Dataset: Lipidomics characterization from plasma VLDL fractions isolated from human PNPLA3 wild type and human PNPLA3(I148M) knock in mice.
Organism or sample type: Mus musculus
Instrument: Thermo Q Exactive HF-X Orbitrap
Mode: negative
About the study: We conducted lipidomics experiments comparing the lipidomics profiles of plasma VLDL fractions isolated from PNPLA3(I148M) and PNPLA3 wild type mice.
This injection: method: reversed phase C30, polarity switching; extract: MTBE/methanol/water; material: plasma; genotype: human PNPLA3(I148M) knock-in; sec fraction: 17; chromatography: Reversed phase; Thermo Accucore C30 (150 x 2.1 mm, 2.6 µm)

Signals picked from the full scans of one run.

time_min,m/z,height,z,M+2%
10.55,534.9316,7.3e4,-,-
10.56,424.8889,8.8e4,-,-
10.58,414.9853,7.2e4,-,-
10.59,249.1174,1.1e5,-,-
10.60,230.0415,7.3e4,-,-
10.60,582.9090,7.2e4,-,-
10.62,642.8073,8.0e4,-,-
10.62,514.9217,6.6e4,-,-
10.63,325.1845,9.3e4,-,-
10.63,458.8949,7.3e4,-,-
10.63,371.9016,5.1e4,-,-
10.65,439.4158,5.2e4,-,-
10.66,294.9539,7.1e4,-,-
10.66,245.9890,6.5e4,-,-
10.68,452.9233,1.1e5,-,-
10.68,330.1122,8.0e4,-,-
10.68,353.9549,6.7e4,-,-
10.69,610.8430,6.8e4,-,-
10.69,602.8528,5.5e4,-,-
10.71,250.9807,1.1e5,-,-
10.71,343.1242,8.9e4,-,-
10.72,253.1448,6.7e4,-,-
10.74,224.9684,1.4e5,-,-
10.74,249.9639,9.4e4,-,-
10.74,372.1273,8.9e4,-,-
10.74,688.9571,6.8e4,-,-
10.74,507.2074,5.7e4,-,-
10.75,556.8718,4.8e4,-,-
10.77,762.6038,4.9e4,-,-
10.78,239.9029,6.3e4,-,-
10.80,209.1541,5.7e4,-,-
10.81,362.8763,6.9e4,-,-
10.83,522.9107,5.9e4,-,-
10.84,208.0726,9.9e4,-,-
10.86,640.8101,8.8e4,-,-
10.86,248.9326,6.9e4,-,-
10.87,224.9658,1.3e5,-,-
10.87,456.8979,7.0e4,-,-
10.87,534.9315,6.7e4,-,-
10.89,243.0605,1.1e5,-,-
